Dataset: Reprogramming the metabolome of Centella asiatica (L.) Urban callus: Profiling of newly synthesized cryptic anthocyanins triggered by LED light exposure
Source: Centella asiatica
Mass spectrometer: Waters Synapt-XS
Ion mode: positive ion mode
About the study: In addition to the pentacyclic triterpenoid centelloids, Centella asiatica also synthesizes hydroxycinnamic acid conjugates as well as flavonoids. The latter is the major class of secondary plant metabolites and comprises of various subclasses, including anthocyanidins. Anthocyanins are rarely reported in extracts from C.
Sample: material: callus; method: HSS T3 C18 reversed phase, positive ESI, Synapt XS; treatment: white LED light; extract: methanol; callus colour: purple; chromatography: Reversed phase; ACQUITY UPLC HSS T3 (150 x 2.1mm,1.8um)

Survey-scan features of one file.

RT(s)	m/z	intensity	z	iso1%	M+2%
592	181.064	3.2e2	-	-	-
592	487.283	3.1e2	-	-	-
592	1255.366	2.8e2	-	-	-
593	423.126	6.0e2	1	19	-
593	1233.405	3.9e2	1	77	30
593	398.191	3.3e2	-	-	-
593	1255.391	3.2e2	-	-	-
593	1255.329	2.7e2	-	-	-
593	1234.403	2.6e2	1	45	20
593	285.223	2.6e2	-	-	-
593	441.141	2.3e2	-	-	-
593	163.052	6.2e2	-	-	-
593	186.069	2.2e2	-	-	-
593	618.205	4.9e2	-	-	-
593	340.111	2.4e2	-	-	-
593	618.192	4.5e2	-	-	-
594	436.251	3.6e2	-	-	-
594	589.246	2.7e2	-	-	-
594	489.308	2.7e2	1	43	-
594	287.244	2.2e2	-	-	-
594	489.299	3.3e2	-	-	-
594	467.323	3.3e2	1	33	-
594	224.148	3.2e2	-	-	-
594	441.208	5.9e2	-	-	-
595	429.208	2.9e2	-	-	-
595	293.234	2.9e2	-	-	-
595	574.296	2.8e2	-	-	-
595	325.132	5.3e2	-	-	-
596	599.316	2.8e2	-	-	-
596	311.249	2.7e2	-	-	-
596	505.206	6.6e2	1	34	-
596	429.209	3.1e2	-	-	-
597	343.197	5.9e2	-	-	-
597	475.171	5.4e2	1	32	-
597	290.110	4.7e2	-	-	-
597	479.145	3.9e2	-	-	-
597	389.150	3.7e2	-	-	-
597	497.154	2.9e2	-	-	-
597	249.079	5.1e2	-	-	-
597	236.102	4.6e2	-	-	-
